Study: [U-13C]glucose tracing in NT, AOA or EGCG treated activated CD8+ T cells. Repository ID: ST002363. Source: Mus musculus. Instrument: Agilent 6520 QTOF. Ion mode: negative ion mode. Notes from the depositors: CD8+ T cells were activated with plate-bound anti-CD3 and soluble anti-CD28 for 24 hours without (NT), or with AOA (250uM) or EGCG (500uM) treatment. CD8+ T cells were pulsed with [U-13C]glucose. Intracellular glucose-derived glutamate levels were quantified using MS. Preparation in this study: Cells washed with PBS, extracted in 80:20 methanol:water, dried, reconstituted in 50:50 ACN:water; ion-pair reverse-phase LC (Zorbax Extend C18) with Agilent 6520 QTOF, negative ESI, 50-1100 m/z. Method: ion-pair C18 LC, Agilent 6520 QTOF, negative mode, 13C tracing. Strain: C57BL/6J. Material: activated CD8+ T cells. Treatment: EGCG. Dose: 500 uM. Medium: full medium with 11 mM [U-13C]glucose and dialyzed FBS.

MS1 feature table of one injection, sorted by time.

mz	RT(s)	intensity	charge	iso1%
148.070	413	2.9e3	-	-
649.214	413	1.9e3	1	34
248.053	413	4.2e3	-	-
181.038	413	3.6e3	-	-
109.041	413	2.8e3	-	-
233.079	413	2.7e3	-	-
149.074	413	2.2e3	-	-
101.072	413	1.9e3	-	-
250.060	413	1.3e3	-	-
150.075	413	1.3e3	-	-
272.088	414	1.2e3	-	-
525.100	414	2.9e3	-	-
477.007	414	1.8e3	-	-
574.188	414	1.4e3	-	-
665.224	414	2.3e3	-	-
295.051	414	2.3e3	-	-
513.146	414	2.4e3	-	-
427.150	415	1.9e3	-	-
107.045	416	2.0e3	-	-
194.029	416	1.4e3	-	-
74.025	416	1.2e3	-	-
1159.098	417	1.6e3	1	43
410.100	418	2.5e3	-	-
412.115	419	4.0e3	1	13
409.104	419	1.8e3	-	-
247.056	419	1.8e3	-	-
251.063	419	2.3e3	-	-
1017.334	420	2.9e3	1	47
132.046	421	3.8e3	-	-
114.018	421	3.0e3	-	-
545.168	421	1.1e3	-	-
617.128	421	3.6e3	1	33
285.081	421	2.6e3	-	-
651.207	421	1.8e3	1	24
199.032	421	3.1e3	-	-
251.004	421	2.7e3	-	-
877.211	422	1.4e3	-	-
511.085	422	1.4e3	-	-
358.052	422	1.2e3	-	-
174.016	422	1.2e3	-	-
341.108	422	1.2e3	-	-
591.245	422	1.2e3	-	-
367.061	422	1.6e3	-	-
614.156	423	1.6e3	-	-
389.146	423	1.2e3	1	28
605.191	423	1.4e3	-	-
602.183	423	2.4e3	1	33
874.278	423	1.8e3	1	34
809.282	423	1.3e3	1	32
871.279	424	3.0e3	1	26
816.305	424	2.1e3	1	44
822.323	424	1.9e3	1	28
819.314	424	3.1e3	1	28
562.209	424	2.0e3	-	-
559.201	424	1.9e3	-	-
868.275	424	1.6e3	1	29
402.163	424	1.3e3	-	-
69.069	424	1.2e3	-	-
422.059	424	2.7e3	-	-
425.067	425	1.6e3	-	-
360.060	425	1.2e3	-	-
474.029	425	1.3e3	-	-
133.031	425	1.2e3	-	-
301.053	426	3.9e3	-	-
323.033	426	1.8e3	-	-
176.936	427	2.0e3	-	-
273.984	427	1.2e3	-	-
194.946	427	3.5e3	-	-
198.917	427	1.4e3	-	-
154.928	428	2.4e3	-	-
252.003	428	1.8e3	-	-
232.944	428	1.6e3	-	-
314.905	428	1.2e3	-	-
102.956	428	1.8e3	-	-
336.884	428	1.2e3	-	-
216.927	429	3.8e3	-	-
305.102	429	1.8e3	-	-
221.052	429	1.3e3	-	-
967.004	429	1.1e3	-	-
336.887	429	1.3e3	-	-
389.125	430	1.7e3	-	-
467.143	430	1.2e3	-	-
180.974	430	1.3e3	-	-
234.028	430	1.3e3	-	-
275.106	431	1.2e3	-	-
337.014	431	1.4e3	-	-
272.007	431	1.4e3	-	-
334.006	431	2.6e3	-	-
451.086	431	1.2e3	-	-
454.095	432	1.3e3	-	-
495.090	432	2.3e3	-	-
315.035	432	2.2e3	-	-
432.113	432	2.0e3	-	-
285.045	432	2.3e3	-	-
700.138	432	1.3e3	-	-
475.144	433	2.2e3	-	-
219.054	433	1.7e3	-	-
615.180	433	1.7e3	-	-
429.103	433	1.5e3	-	-
612.171	433	1.5e3	-	-
861.221	433	1.4e3	-	-
763.247	433	1.5e3	1	36
946.313	433	1.3e3	1	32
777.262	434	4.2e3	1	26
296.051	434	2.8e3	-	-
829.231	434	2.6e3	1	31
313.134	434	2.2e3	-	-
662.182	434	1.4e3	-	-
584.167	434	2.5e3	-	-
616.178	434	2.5e3	1	27
799.244	434	1.7e3	-	-
767.234	434	1.5e3	1	49
714.154	434	1.2e3	-	-
531.087	434	2.0e3	-	-
122.984	434	1.3e3	-	-
744.142	434	1.1e3	-	-
501.099	435	2.1e3	-	-
119.036	435	2.5e3	-	-
135.040	435	1.4e3	-	-
420.156	435	1.4e3	-	-
652.154	435	1.2e3	-	-
553.070	436	1.3e3	-	-
348.022	436	1.4e3	-	-
583.057	436	1.4e3	-	-
194.947	437	2.2e3	-	-
239.033	438	2.1e3	-	-
69.069	438	1.2e3	-	-
102.956	439	2.2e3	-	-
216.926	439	1.8e3	-	-
154.927	439	2.0e3	-	-
134.865	440	1.3e3	-	-
193.060	441	1.3e3	-	-
231.080	441	2.9e3	-	-
377.086	441	2.8e3	1	22
134.037	442	2.0e3	-	-
132.030	442	3.2e3	-	-
221.052	442	2.2e3	-	-
482.126	442	2.4e3	-	-
367.104	442	2.4e3	-	-
191.019	442	2.3e3	-	-
176.935	442	1.8e3	-	-
444.032	442	2.7e3	1	26
193.026	442	2.5e3	-	-
219.978	442	2.3e3	-	-
195.032	442	1.5e3	-	-
371.001	442	1.4e3	-	-
197.969	443	3.1e3	-	-
494.168	443	2.6e3	-	-
399.154	443	1.4e3	-	-
400.990	443	3.6e3	1	12
466.013	443	1.8e3	1	16
439.083	443	1.4e3	-	-
379.924	443	1.1e3	-	-
422.972	443	2.8e3	-	-
357.948	443	1.6e3	-	-
299.065	443	1.2e3	-	-
275.986	444	1.4e3	-	-
280.044	445	1.9e3	-	-
69.069	445	1.2e3	-	-
288.086	446	1.6e3	-	-
388.124	447	1.1e3	-	-
69.068	448	1.3e3	-	-
306.072	448	2.0e3	-	-
308.077	449	2.7e3	-	-
226.981	449	1.1e3	-	-
467.141	451	3.8e3	-	-
388.123	451	1.3e3	-	-
451.124	451	3.9e3	-	-
391.123	452	2.8e3	-	-
353.149	452	1.8e3	-	-
399.153	452	2.3e3	-	-
237.093	453	1.1e3	-	-
170.834	453	1.3e3	-	-
170.832	454	1.4e3	-	-
353.078	454	1.2e3	-	-
351.072	454	3.6e3	-	-
346.056	454	1.6e3	-	-
307.115	455	1.7e3	-	-
194.945	455	1.5e3	-	-
352.074	456	1.7e3	-	-
102.956	456	2.1e3	-	-
343.088	459	1.2e3	-	-
180.974	459	1.3e3	-	-
69.069	462	1.3e3	-	-
154.927	463	1.9e3	-	-
382.122	465	1.1e3	-	-
309.079	466	3.1e3	1	21
249.965	466	1.2e3	-	-
391.038	466	1.2e3	-	-
314.124	466	1.1e3	-	-
503.151	466	1.1e3	-	-
445.191	466	3.3e3	1	22
565.290	466	2.6e3	1	36
287.096	467	3.5e3	-	-
521.327	467	3.4e3	1	30
211.078	467	2.8e3	-	-
619.302	467	2.6e3	1	27
489.155	467	2.4e3	-	-
427.156	467	1.9e3	-	-
204.970	467	1.8e3	-	-
